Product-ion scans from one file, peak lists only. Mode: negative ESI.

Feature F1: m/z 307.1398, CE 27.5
55.017 = 0.01, 58.005 = 0.01, 59.012 = 0.54, 71.013 = 0.27, 72.992 = 0.02, 73.028 = 0.03, 83.013 = 0.02, 85.028 = 0.07, 87.008 = 0.01, 89.023 = 0.27, 95.012 = 0.02, 99.080 = 0.26, 101.023 = 0.17, 113.023 = 0.09, 119.034 = 0.09, 127.075 = 0.06, 129.091 = 0.03, 141.091 = 0.03, 145.086 = 0.81, 146.089 = 0.02, 187.097 = 0.02, 307.140 = 1.00

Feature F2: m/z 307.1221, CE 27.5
74.989 = 0.04, 91.021 = 0.02, 93.000 = 0.03, 149.009 = 0.02, 159.084 = 0.07, 161.063 = 0.02, 206.997 = 0.01, 209.011 = 0.02, 223.028 = 0.47, 224.028 = 0.03, 241.038 = 0.01, 289.074 = 0.02, 291.091 = 1.00, 292.092 = 0.10, 307.123 = 0.03

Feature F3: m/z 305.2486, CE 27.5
53.610 = 0.02, 56.616 = 0.02, 61.523 = 0.02, 63.825 = 0.02, 66.360 = 0.02, 70.592 = 0.04, 70.596 = 0.06, 75.892 = 0.02, 88.492 = 0.02, 98.205 = 0.03, 231.648 = 0.02, 252.981 = 0.03, 305.248 = 1.00

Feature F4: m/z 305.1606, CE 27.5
55.018 = 0.07, 57.033 = 0.05, 58.005 = 0.04, 59.012 = 0.59, 71.012 = 1.00, 72.992 = 0.05, 73.028 = 0.25, 74.023 = 0.03, 83.012 = 0.13, 85.028 = 0.41, 87.008 = 0.03, 89.023 = 0.30, 95.013 = 0.08, 96.959 = 0.03, 99.007 = 0.11, 101.023 = 0.66, 113.023 = 0.38, 119.034 = 0.14, 143.034 = 0.03, 159.029 = 0.07, 161.045 = 0.21, 305.161 = 0.10

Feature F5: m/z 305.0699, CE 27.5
59.012 = 0.38, 79.956 = 0.02, 96.959 = 0.94, 147.081 = 0.02, 225.113 = 0.21, 305.070 = 1.00

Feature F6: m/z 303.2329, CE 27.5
52.376 = 0.01, 59.564 = 0.01, 65.166 = 0.01, 69.522 = 0.10, 87.053 = 0.01, 92.445 = 0.01, 140.077 = 0.01, 303.233 = 1.00

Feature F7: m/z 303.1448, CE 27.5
59.013 = 1.00, 71.013 = 0.11, 73.028 = 0.07, 83.013 = 0.01, 85.028 = 0.02, 89.023 = 0.05, 101.023 = 0.05, 113.023 = 0.03, 119.034 = 0.01

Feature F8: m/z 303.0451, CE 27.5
92.919 = 0.07, 108.914 = 0.02, 122.893 = 0.07, 148.909 = 0.03, 159.044 = 0.04, 161.060 = 0.13, 181.123 = 0.05, 190.997 = 0.08, 206.021 = 0.04, 211.133 = 0.02, 218.987 = 0.02, 229.050 = 0.09, 243.066 = 0.02, 244.074 = 0.20, 257.040 = 0.02, 259.056 = 0.03, 259.097 = 0.11, 271.019 = 0.02, 273.035 = 0.49, 274.038 = 0.02, 301.029 = 0.04, 303.046 = 1.00

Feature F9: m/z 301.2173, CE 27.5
59.013 = 0.15, 90.024 = 0.02, 123.007 = 0.06, 188.941 = 0.02, 203.179 = 0.06, 217.072 = 0.05, 257.227 = 0.22, 301.217 = 1.00

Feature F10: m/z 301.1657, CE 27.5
59.013 = 1.00, 73.028 = 0.13, 106.065 = 0.01, 108.044 = 0.03, 124.076 = 0.02, 136.076 = 0.07, 189.129 = 0.01, 207.138 = 0.07, 225.149 = 0.08, 227.128 = 0.24, 228.133 = 0.02, 251.128 = 0.03, 257.129 = 0.15, 269.140 = 0.03, 283.155 = 0.15, 284.161 = 0.02, 301.166 = 0.19

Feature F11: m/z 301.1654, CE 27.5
59.012 = 1.00, 73.028 = 0.14, 96.959 = 0.07, 165.128 = 0.01, 167.106 = 0.01, 189.128 = 0.01, 191.108 = 0.01, 207.138 = 0.07, 209.118 = 0.11, 225.149 = 0.08, 227.128 = 0.26, 228.132 = 0.01, 251.129 = 0.03, 269.140 = 0.02, 283.155 = 0.14, 284.157 = 0.01, 301.165 = 0.20

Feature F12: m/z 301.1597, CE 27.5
123.008 = 0.02, 138.031 = 0.01, 217.072 = 0.02, 285.135 = 0.01, 286.136 = 0.02, 301.160 = 1.00

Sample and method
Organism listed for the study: Taraxacum mongolicum
Acquired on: Q Exactive
Dataset: Reference metabolome of Taraxacum mongolicum, several tissues, redundant spectra removed
